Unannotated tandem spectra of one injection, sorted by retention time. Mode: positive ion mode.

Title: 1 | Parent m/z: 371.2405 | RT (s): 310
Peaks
107.0820 8
109.0285 8
120.9794 8
168.0677 7
180.0509 7
180.9963 9
181.0731 7
212.9147 7
231.0932 8
234.0093 8
247.0883 7
254.1316 8
257.9005 8
266.1345 16
269.8177 8
281.1901 7
297.9891 12
307.0435 7
309.8885 7
329.1911 15
333.9477 8
350.9645 7
360.0908 8
371.2388 100

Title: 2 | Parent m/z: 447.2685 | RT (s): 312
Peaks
84.0445 21
96.0444 7
111.1162 6
112.0385 15
126.0536 36
130.0490 5
134.0440 8
138.0532 11
140.0326 23
141.0198 11
153.1616 6
154.0486 31
156.0645 8
158.0439 75
159.0515 9
177.1636 19
181.0602 7
182.0444 24
195.1736 18
199.0682 10
200.0548 100
201.0582 15
212.2002 57
213.2022 12
217.0802 12
230.2110 14
235.0915 6
331.1257 10

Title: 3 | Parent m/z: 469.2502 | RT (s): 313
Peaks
97.9882 6
112.0925 7
148.0358 22
148.8954 7
158.0145 6
158.9962 6
172.0892 6
178.0445 7
182.0810 6
194.0604 6
215.1346 8
223.0479 6
240.0454 50
241.0490 11
248.9424 6
252.1940 24
254.0925 9
289.0372 7
291.1035 7
295.2058 6
326.1524 6
330.1250 10
334.8795 6
407.2540 19
409.1690 6
451.2366 16
452.2383 6
469.2503 100

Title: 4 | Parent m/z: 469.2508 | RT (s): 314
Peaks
88.0436 8
109.0637 8
111.0427 8
130.0867 8
136.9982 8
139.9995 9
148.0352 21
165.0348 14
172.0967 16
184.1117 9
194.9448 9
195.1141 13
204.0261 10
239.0166 8
240.0486 16
241.0492 11
252.1940 23
255.0767 8
258.0186 8
294.2138 10
299.0857 9
305.2155 10
341.0479 9
355.3949 8
404.8754 8
451.2419 8
452.2505 12
469.2502 100

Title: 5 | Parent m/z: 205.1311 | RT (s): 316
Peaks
62.9015 7
80.9375 7
92.0464 21
103.0571 8
105.0686 100
106.0719 19
110.0584 7
110.9883 7
111.0490 6
116.0134 9
116.9724 10
117.0628 9
120.0421 22
122.0529 7
127.0060 7
137.0518 7
139.0487 7
141.0175 7
141.0671 6
143.0715 7
145.0111 8
145.0422 8
149.0968 7
161.0532 9
161.0734 8
178.9962 7
186.0454 6
186.8298 7

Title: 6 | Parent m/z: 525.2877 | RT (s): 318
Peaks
87.0449 10
110.0693 8
113.1030 8
129.1093 8
136.0692 7
144.9848 8
159.0916 13
203.1007 8
220.1187 7
235.0951 8
254.1064 7
280.1579 8
289.0307 9
313.2163 9
328.1372 7
331.2050 7
355.1900 9
373.0417 9
393.1508 8
406.0966 7
412.7007 8
425.9784 7
426.0563 7
432.1380 7
452.2128 8
465.1116 11
506.0134 9
525.2894 100

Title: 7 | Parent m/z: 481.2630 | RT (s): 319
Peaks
119.0932 7
159.0824 8
194.0744 8
217.1209 7
218.9201 9
226.1541 7
245.0097 8
253.1061 8
266.1261 11
267.1100 7
268.9696 7
283.0867 7
285.0869 7
286.0913 7
287.0099 7
316.9105 8
318.8420 8
331.2172 7
332.2174 8
343.0996 8
351.1435 9
352.0529 7
359.2504 8
373.8099 8
380.6938 8
435.5165 8
466.1796 12
481.2599 100

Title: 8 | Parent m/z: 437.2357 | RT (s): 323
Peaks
87.0453 12
121.8489 12
147.1109 12
158.0804 12
160.0710 10
164.9259 13
186.1133 14
188.0628 11
200.0627 10
203.0130 10
212.0892 13
213.0735 10
222.1496 13
224.9463 11
225.9671 11
232.9253 12
233.1893 26
237.0909 10
241.1267 12
248.9678 10
262.0584 11
287.0539 14
318.9877 11
320.1888 14
340.9493 10
365.1939 10
400.9698 10
437.2339 100

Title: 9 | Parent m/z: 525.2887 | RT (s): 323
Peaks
112.1116 5
161.1265 6
172.1002 5
197.1298 9
212.0892 5
213.0410 5
231.0119 5
239.0968 5
240.1369 5
249.0431 5
253.1758 5
263.0531 5
273.1522 6
279.0922 5
280.1215 5
301.2592 5
304.9865 5
308.3701 6
318.9664 5
322.2159 5
350.9724 6
375.1064 5
409.2675 5
443.1245 6
484.0782 7
498.9911 6
522.2753 5
525.2862 100

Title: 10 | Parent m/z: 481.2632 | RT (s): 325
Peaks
98.0591 12
126.9725 9
130.0710 12
148.0744 10
158.0803 9
162.9635 9
164.9480 9
168.1168 9
170.9951 10
172.0938 9
173.0939 9
216.9394 10
249.1687 10
269.7559 10
278.1951 9
280.1014 11
284.0776 10
293.1377 10
296.1437 9
326.3610 10
340.1825 10
341.0006 10
341.2943 11
353.1841 10
395.0055 10
424.1917 10
442.6600 9
481.2605 100

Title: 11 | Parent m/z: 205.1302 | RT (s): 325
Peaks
77.0370 7
79.0530 8
91.0515 15
100.0752 8
101.0635 9
103.0535 15
105.0686 100
106.0745 9
113.0333 10
117.0435 11
118.0608 7
122.0968 11
125.9872 8
126.9703 6
130.0869 7
131.0659 7
139.9974 8
142.0842 7
143.0835 8
144.0863 8
158.1154 7
162.9027 7
163.0905 8
175.1215 7
180.0911 8
181.0367 7
187.0256 7
187.0637 8

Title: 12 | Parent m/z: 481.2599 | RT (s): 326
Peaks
136.0786 8
139.0113 6
140.0726 6
160.9928 6
169.0874 6
172.0923 10
182.0705 8
191.1117 6
205.0799 7
231.1116 7
233.0831 13
246.0969 7
254.1105 7
268.0154 7
291.0587 7
307.1949 6
317.0699 6
322.1303 6
346.0443 7
350.0494 7
361.6772 6
375.4106 6
387.0890 7
389.0548 6
398.0081 7
405.1121 6
470.2747 7
481.2628 100

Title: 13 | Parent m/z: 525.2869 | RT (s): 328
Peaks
82.0646 9
107.0842 10
125.0735 10
130.9977 8
144.0983 9
158.9238 8
179.0815 9
201.0339 11
226.0508 10
232.0645 8
232.9921 9
249.0931 9
265.1432 8
266.0567 9
281.0788 11
283.1270 9
287.1064 9
314.1777 10
339.9480 9
356.8434 9
362.1310 10
370.1948 11
380.1125 9
404.9921 9
420.7068 9
472.0265 10
523.2950 9
525.2888 100

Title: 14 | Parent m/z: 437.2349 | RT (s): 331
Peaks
87.0431 6
97.9903 8
98.9746 9
100.9883 8
106.0664 8
116.0691 8
129.0980 8
130.0890 7
146.0639 7
161.0937 15
172.0976 10
185.0816 7
205.0617 6
229.1516 7
235.0415 7
268.1065 6
269.1099 7
285.9940 7
304.0534 8
315.1544 6
318.9912 7
347.1805 7
373.0073 7
382.0487 7
384.3406 7
425.5067 10
435.2544 7
437.2329 100

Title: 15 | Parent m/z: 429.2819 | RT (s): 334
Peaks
97.9943 5
107.0842 4
116.0756 5
133.0621 4
134.0686 4
145.0151 5
149.9500 5
199.1107 4
217.1473 5
219.0907 4
224.0854 4
229.1575 5
244.9568 4
254.1033 6
259.1248 4
264.9814 4
272.0067 4
306.0495 4
306.1086 4
310.9654 4
320.1460 4
348.0475 4
360.8874 5
364.3815 4
387.2377 15
402.2523 5
416.0146 4
429.2814 100

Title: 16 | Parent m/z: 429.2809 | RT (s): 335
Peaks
101.0580 6
131.0539 5
133.0646 10
135.1156 5
138.0684 5
171.1329 6
172.8300 5
173.0155 6
196.8787 5
216.0240 5
225.9850 5
229.0583 5
240.0821 8
243.0969 5
249.1341 6
250.9352 5
255.0549 5
257.1108 5
281.9309 6
289.9981 5
295.1082 5
313.2060 6
318.1149 5
345.0097 5
358.3657 5
364.0817 5
387.2349 8
429.2816 100

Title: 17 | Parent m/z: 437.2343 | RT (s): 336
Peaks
98.0985 9
125.9889 9
129.1116 9
129.9713 9
137.0519 10
150.0572 9
157.0573 11
217.0946 10
221.0341 8
227.0590 9
229.0757 14
239.1596 8
247.9433 11
249.2377 8
262.1522 11
267.1050 8
273.2146 9
285.0657 8
286.1453 11
305.1045 11
328.0510 8
367.1370 37
368.9604 9
370.9715 9
379.0513 9
417.2158 9
427.9378 8
437.2336 100

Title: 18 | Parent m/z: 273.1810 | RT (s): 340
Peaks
84.9545 14
107.0842 13
109.0992 16
111.0784 14
119.0856 18
124.9979 13
139.0487 15
161.0684 15
163.0371 18
165.0407 14
171.0757 14
185.0112 19
197.0851 15
198.0127 14
203.1391 14
211.0655 13
215.0725 15
224.9641 14
231.0571 13
232.1098 13
245.1217 14
247.7523 15
251.0799 13
251.1188 14
253.0808 15
253.1536 14
254.1255 15
273.1812 100

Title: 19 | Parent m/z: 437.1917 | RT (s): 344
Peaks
86.0961 8
107.0430 8
122.0595 7
145.0949 7
156.0897 7
157.0830 7
166.9872 7
179.0741 7
206.1476 7
212.0485 7
238.9799 9
257.1734 7
271.0535 7
271.1877 7
273.0568 7
276.1568 11
277.1814 7
297.1146 7
322.1654 7
323.1513 8
331.2177 10
350.2576 8
369.1512 7
378.2311 7
389.9726 7
429.6953 7
435.2801 7
437.1946 100

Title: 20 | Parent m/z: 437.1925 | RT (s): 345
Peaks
98.9716 8
124.0219 8
125.1001 9
139.0557 8
181.1008 8
192.9490 9
194.8339 8
201.0733 9
209.0948 8
217.1326 8
228.1198 8
234.1189 8
247.1831 8
258.1511 11
274.0858 8
288.0380 8
299.1271 8
303.1414 8
313.2444 8
331.2170 10
342.3526 8
345.2348 8
359.0733 8
363.1526 8
368.0558 10
374.1174 9
409.6897 9
437.1927 100

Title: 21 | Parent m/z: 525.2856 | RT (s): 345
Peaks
101.0559 6
106.0520 6
133.0899 8
149.9938 6
157.0547 7
172.0937 6
192.9435 6
200.9492 6
216.1787 6
242.0782 7
256.9885 6
257.1511 7
264.9423 6
279.0983 7
300.9520 6
305.1807 6
307.0448 9
318.0474 8
327.0902 6
331.0061 6
331.0423 6
332.1825 7
343.2322 7
350.0120 7
375.1524 6
476.6802 6
481.1957 7
525.2855 100

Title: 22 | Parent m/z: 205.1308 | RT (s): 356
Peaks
63.9066 11
84.9655 9
87.0523 15
91.0533 13
97.9902 11
101.0571 11
103.0552 36
105.0696 100
106.0724 18
112.0358 9
118.0672 17
118.9652 10
121.0600 12
129.0257 11
129.0805 11
131.0158 10
139.0346 9
144.0743 10
146.0686 12
154.0697 9
163.1234 12
165.0662 11
173.0285 11
181.0365 11
183.0319 11
188.0572 10
189.0098 10
198.9143 10

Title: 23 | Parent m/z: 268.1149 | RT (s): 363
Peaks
84.9613 100
97.9686 65
100.1189 78
101.0582 78
113.9990 63
120.0255 81
125.0932 66
130.9316 68
131.0772 60
139.0065 72
145.0135 67
151.0450 63
152.0335 62
154.1561 62
159.1869 69
166.9746 70
180.9857 62
183.0785 96
186.2240 100
191.0375 67
200.1301 81
206.9875 70
213.9720 73
233.0617 65
242.9542 61
243.1556 71
245.0594 64
264.9909 69

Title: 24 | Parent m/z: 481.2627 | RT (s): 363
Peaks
87.0468 5
128.9896 6
172.0103 6
172.0973 9
180.9911 6
186.1160 10
213.1005 5
225.1102 5
232.9243 5
234.9135 5
245.1061 5
247.1206 5
252.1277 5
253.1124 6
254.1170 5
268.9663 6
281.1422 7
285.9031 5
289.0746 6
309.0439 5
320.1139 5
362.1232 5
378.2117 6
417.8492 5
419.7937 5
469.2189 5
479.1833 8
481.2606 100

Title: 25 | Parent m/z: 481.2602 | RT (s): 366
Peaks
87.0394 8
95.0841 8
96.0888 6
130.1027 7
150.9790 7
158.0792 11
162.0740 7
172.0982 21
173.1069 8
177.0442 8
186.1132 10
207.0532 7
218.1178 7
225.0515 7
242.9201 7
247.8617 6
248.9049 6
249.1076 8
291.1737 7
303.0003 7
311.0179 7
313.2092 11
332.1426 7
361.2574 7
368.1625 7
371.9980 6
441.3141 7
481.2597 100

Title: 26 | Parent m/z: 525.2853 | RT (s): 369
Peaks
87.0393 7
90.9736 7
136.0761 8
147.0697 7
158.0827 8
163.1157 9
213.0078 7
225.1429 7
246.0842 7
249.1086 7
252.1234 7
257.9006 8
262.9174 8
285.0733 7
289.1961 7
290.1231 8
315.0694 15
325.0907 8
327.0829 8
334.2133 8
342.1007 8
407.0102 7
421.9099 7
422.0855 8
467.2787 7
479.2570 7
515.1714 8
525.2859 100

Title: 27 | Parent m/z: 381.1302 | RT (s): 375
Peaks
118.0880 10
119.0498 12
132.9844 11
136.9354 11
140.1102 10
181.0606 10
199.0236 10
205.9962 10
219.1759 17
224.9729 10
229.1062 11
235.0078 10
241.9111 10
254.1349 11
267.0528 10
280.0846 11
295.9486 10
297.1684 12
307.1528 10
313.1658 16
313.2072 13
318.9981 12
331.2105 12
331.2384 12
341.2721 10
373.9828 12
379.2368 11
381.1288 100

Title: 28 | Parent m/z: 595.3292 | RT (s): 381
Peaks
147.0987 2
226.1791 3
257.1064 2
279.1706 2
297.0953 3
299.1477 2
302.1049 2
315.1859 3
317.1410 39
318.1477 5
323.1580 4
335.1520 100
335.2110 3
336.1540 17
337.1512 4
339.1473 4
341.2109 2
353.1630 52
354.1653 16
355.1686 2
358.1698 3
368.1283 2
477.8526 2
495.2502 2
523.1884 2
539.2712 5
540.2740 5
595.3286 17

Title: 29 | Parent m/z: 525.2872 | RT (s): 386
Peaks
113.9714 7
121.1017 6
135.0925 7
172.0954 6
183.0508 6
189.7758 6
204.0665 6
211.1348 6
221.1403 8
243.0844 6
261.1606 6
295.1248 6
297.2393 6
311.0670 7
311.9687 7
321.0963 6
337.1024 13
347.1766 10
352.9262 6
356.0888 6
357.0159 7
357.0760 6
388.1650 6
397.0228 6
408.1461 7
428.7851 6
476.2290 6
525.2874 100

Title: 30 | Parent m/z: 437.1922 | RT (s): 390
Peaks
66.9112 61
84.9582 100
88.0474 74
169.8973 61
183.1530 61
185.0085 62
189.0426 60
193.9554 70
200.1470 67
205.9792 80
212.0919 68
230.1123 63
245.0750 99
261.0739 80
265.1074 62
266.0436 65
268.1161 76
269.9354 66
273.1323 74
274.1978 63
291.2213 69
299.1960 59
303.1181 80
306.0356 69
346.9581 62
351.1509 59
357.2714 75
417.1628 82

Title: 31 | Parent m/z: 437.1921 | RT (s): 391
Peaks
95.0647 56
126.0580 48
130.0851 56
133.0968 55
137.0937 48
139.9997 48
147.0409 54
161.0028 48
163.0219 49
165.0586 60
173.9843 62
176.1541 50
193.0982 58
201.0564 50
205.0474 71
225.1460 56
230.8880 47
232.9252 50
298.0590 50
301.2177 50
306.0600 52
321.0643 55
333.9093 55
346.2587 53
350.0307 49
431.1635 47
435.3797 56
437.1946 100

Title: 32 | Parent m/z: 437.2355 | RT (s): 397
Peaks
97.0988 12
107.0883 9
133.0968 9
150.0961 8
151.0743 10
153.9538 9
160.9675 10
164.9182 10
167.0129 9
169.9906 10
172.0941 9
179.1107 9
186.0780 10
229.0883 10
245.0968 9
249.1434 9
295.1924 14
313.1108 15
319.8544 9
331.1831 9
346.1219 10
367.4041 9
369.1130 9
381.2952 10
394.2157 9
417.1588 9
435.2611 9
437.2351 100

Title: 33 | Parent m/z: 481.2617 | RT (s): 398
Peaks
120.0453 9
149.0095 9
158.0828 8
172.0985 18
185.0815 8
186.1105 14
190.1237 8
224.0229 8
231.8918 7
245.0875 8
252.1393 8
256.1035 8
258.0795 9
264.1487 8
270.0857 8
270.1412 8
282.9062 7
295.1230 10
295.1730 9
299.1031 7
303.1216 7
345.8113 8
349.1486 7
355.0730 8
385.2334 8
425.1214 9
477.1925 8
481.2613 100

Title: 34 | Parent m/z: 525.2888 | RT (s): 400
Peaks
158.0878 10
160.9322 8
170.9768 6
172.0990 13
196.9818 6
198.9704 6
199.0838 6
205.0067 6
221.0842 6
232.1310 7
244.0895 6
247.9883 7
271.0928 6
273.1258 6
284.8956 7
310.0162 7
324.0273 8
336.1177 7
353.0831 6
364.9164 6
365.2089 6
393.2020 6
399.1049 7
441.3226 6
442.2585 6
451.1119 6
460.2032 6
525.2868 100

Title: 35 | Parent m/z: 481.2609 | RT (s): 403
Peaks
87.0440 7
97.9922 9
104.1060 7
158.0828 9
161.0331 7
172.0951 14
175.0378 7
180.0991 10
182.1000 7
191.0760 7
200.0330 7
206.0420 7
211.1366 7
226.1045 7
249.1085 7
252.9923 7
254.0993 11
273.1422 7
276.1532 7
286.9340 7
313.1672 9
323.1620 6
323.2170 7
349.1907 7
361.1821 7
436.6789 8
460.7834 8
481.2608 100

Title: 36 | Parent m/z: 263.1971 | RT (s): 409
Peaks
74.9300 12
87.0486 16
91.0533 11
101.9311 14
105.0350 13
107.0492 11
116.0498 12
120.0757 11
125.0579 12
125.0868 11
126.0937 13
132.0508 13
169.0836 30
172.9971 15
175.1056 14
177.0390 15
181.9899 11
183.0904 21
184.0986 100
188.0817 12
191.0759 15
200.8816 11
207.0761 12
209.0545 12
237.0907 12
245.0096 13
245.0874 14
261.1413 19

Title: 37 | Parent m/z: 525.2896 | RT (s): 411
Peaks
84.9582 8
87.0431 7
98.9746 6
130.0816 14
172.0961 11
175.9352 7
198.9760 6
229.8440 7
234.1555 6
245.1248 7
254.1001 11
259.1120 8
291.0721 8
303.1769 7
304.8128 6
308.1396 7
321.1390 7
322.9905 6
323.2549 8
329.2364 6
331.9073 7
332.6537 6
345.2016 9
379.2485 6
426.3354 7
443.1117 6
480.2108 7
525.2881 100

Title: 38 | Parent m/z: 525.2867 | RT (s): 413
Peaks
88.9507 6
99.0458 8
140.0679 7
140.1079 10
167.0387 7
169.9984 6
186.1118 11
188.1391 7
198.9713 12
250.1108 7
252.9131 7
254.0970 11
257.1448 8
259.1025 7
262.1768 6
262.8886 7
282.0944 7
297.1126 7
299.1995 6
307.1495 6
308.0873 8
320.1354 7
357.1520 7
386.9247 8
413.6584 7
416.8098 7
462.2097 6
525.2866 100

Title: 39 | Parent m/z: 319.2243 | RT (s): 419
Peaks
121.0229 5
125.0912 5
131.0021 5
152.9969 7
153.9862 7
161.1289 8
167.0131 16
180.0723 6
186.0093 21
194.8283 5
197.9745 7
200.0429 5
215.0337 20
215.1803 5
227.9874 17
230.0022 14
230.9834 5
232.1431 6
233.0476 11
243.1649 5
245.9946 43
248.0104 30
257.1398 8
260.0112 80
278.0223 100
290.0219 71
308.0318 99
319.2258 7

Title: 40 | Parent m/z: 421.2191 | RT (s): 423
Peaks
87.0468 9
129.0709 8
137.1310 8
140.0632 8
149.1284 9
167.0592 8
184.9895 8
189.0973 8
191.0210 7
195.0699 8
198.0406 8
212.0601 7
215.0259 7
221.0546 7
247.2363 7
263.0014 7
263.1271 7
267.1178 11
277.9862 8
329.1354 7
331.2147 9
332.2731 8
335.1600 7
362.2292 8
363.1349 8
366.0717 8
418.8901 7
421.2180 100

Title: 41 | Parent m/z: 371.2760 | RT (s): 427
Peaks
87.0524 3
111.0428 3
127.1069 3
162.9889 3
164.9309 3
165.0356 3
172.0989 4
173.1384 3
213.0599 3
219.1672 5
238.0743 4
248.8297 3
253.0239 4
259.0160 3
289.0915 3
293.9380 4
297.2496 3
311.0706 3
312.0144 3
315.6944 3
324.6753 3
325.1769 3
339.8855 3
341.2185 4
353.2101 3
359.2127 4
369.2954 5
371.2756 100

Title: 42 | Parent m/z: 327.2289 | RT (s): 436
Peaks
117.0392 6
128.9743 6
131.0249 6
132.9821 4
145.8862 5
149.0289 5
151.1120 6
162.9787 6
174.1311 4
181.0874 5
183.9986 5
185.1437 6
186.2211 9
188.2236 5
193.0595 5
213.0631 5
224.9849 4
239.9366 5
241.0432 4
242.9972 4
251.1019 5
256.8611 4
261.2731 5
276.1267 6
277.1318 4
325.1375 5
325.2143 5
327.2273 100

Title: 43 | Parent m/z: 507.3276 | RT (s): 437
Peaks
89.0594 6
95.0860 4
112.0505 5
126.0669 4
135.0011 5
156.0784 4
167.9968 4
169.1002 5
171.0678 5
181.0981 4
183.1072 4
191.1419 4
213.0280 5
213.9603 4
230.1244 4
248.8893 4
263.0368 4
273.9575 4
337.8842 4
359.9892 4
368.0750 5
421.2082 6
435.1225 4
437.3395 5
439.1497 4
441.1013 4
475.8040 5
507.3274 100

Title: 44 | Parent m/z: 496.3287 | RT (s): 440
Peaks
110.0730 8
117.0886 6
132.1719 7
168.1529 6
172.0955 10
174.9452 7
177.1124 6
180.1017 8
190.1182 6
195.0116 6
223.1194 8
224.0229 6
237.0938 7
261.9740 7
309.7922 6
310.1912 7
313.1917 6
319.2184 10
326.2173 8
327.2881 13
331.2159 6
340.1824 6
356.1901 6
374.3674 7
412.1154 6
447.2855 6
463.5182 6
496.3293 100

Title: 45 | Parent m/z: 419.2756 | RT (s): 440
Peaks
96.0460 7
127.0397 8
135.0994 9
136.9355 7
152.0654 7
153.0672 9
156.9827 9
173.0782 7
188.0300 7
189.0043 7
204.1517 8
217.9506 8
233.0951 8
249.0964 7
279.0444 9
289.1321 9
293.1326 13
295.1935 7
297.0680 7
311.1898 7
316.1996 7
345.0207 7
357.2366 8
361.2878 7
362.1888 8
372.2666 8
417.2400 10
419.2752 100

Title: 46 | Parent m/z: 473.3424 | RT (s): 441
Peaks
97.0969 3
99.0794 3
117.0898 3
132.8905 3
144.0767 3
157.1171 3
158.1128 3
163.1470 2
173.0259 3
173.0992 3
192.0995 3
205.0787 2
219.0584 3
239.1244 2
256.1098 3
257.0746 3
265.1139 3
269.1490 3
297.9663 3
301.0383 3
305.1600 2
306.1539 3
320.1389 3
328.9191 3
390.1611 3
390.2553 2
416.3027 2
473.3444 100

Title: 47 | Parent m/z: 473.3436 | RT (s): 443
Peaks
88.0792 10
103.0399 11
110.0689 8
137.1357 10
155.1103 9
173.1112 9
173.1324 44
184.0634 10
206.9075 10
214.9152 8
255.2136 10
270.1054 11
271.0831 10
271.1190 9
299.9839 9
343.1587 9
348.9197 8
361.1724 8
369.1764 9
373.2299 9
393.1169 25
398.9184 9
405.0159 8
414.2692 13
419.2076 10
434.2233 14
455.1174 8
473.3438 100

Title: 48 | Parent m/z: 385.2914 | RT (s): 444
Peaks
93.0674 6
110.1106 6
121.1192 6
134.9932 6
135.0902 6
147.1229 7
151.1110 6
157.0374 6
159.1217 6
167.0746 5
173.1803 5
191.0321 6
192.1492 6
244.9320 6
253.0114 6
271.0896 5
293.2126 6
294.1222 6
295.1833 5
315.6698 8
318.9060 5
320.8863 8
321.0430 7
325.1519 10
357.2278 7
383.1763 6
383.3120 8
385.2910 100

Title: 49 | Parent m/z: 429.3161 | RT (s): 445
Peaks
99.0795 9
105.0371 13
123.1403 13
135.0070 9
144.0839 10
163.1133 20
171.0549 10
172.1006 12
179.0363 10
183.0676 9
192.1409 10
207.0219 10
240.0885 11
244.1209 11
255.1850 10
258.0956 9
258.1180 9
261.1447 11
266.9036 10
281.1319 9
311.2934 13
311.3302 9
327.0041 12
341.0300 9
355.1923 20
368.2200 10
371.1928 10
429.3153 100

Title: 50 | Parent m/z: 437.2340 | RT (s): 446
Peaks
82.9420 8
108.0387 8
108.9995 9
120.0474 9
128.9873 8
156.0052 8
158.9938 10
168.0420 7
171.0470 7
177.1263 10
201.0312 8
205.1213 8
243.1184 7
267.0756 10
271.0794 7
271.1648 11
281.1169 9
293.0185 9
299.9838 7
307.1146 14
325.1261 7
338.1945 8
344.2272 7
355.1994 12
375.1598 10
375.2563 7
403.1418 7
437.2333 100

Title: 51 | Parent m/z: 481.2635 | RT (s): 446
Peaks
123.0586 5
129.8625 5
139.1096 5
144.0648 6
172.0979 14
173.1357 5
175.8660 12
186.1132 5
191.0293 5
209.1091 5
213.1063 5
241.9297 5
247.1644 5
250.2239 5
254.1008 5
280.0481 5
300.1353 5
306.8672 5
307.1284 5
307.1668 6
307.9337 5
321.0037 5
330.2362 6
337.2136 5
367.1487 7
380.8101 6
461.5346 5
481.2604 100

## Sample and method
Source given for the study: environmental samples
MS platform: maXis
Preparation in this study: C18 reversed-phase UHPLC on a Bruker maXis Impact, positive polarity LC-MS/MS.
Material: bacterial isolate
Setting: cave
Data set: Cave Bacteria Metabolic Profiling
Keywords: Cave Bacteria
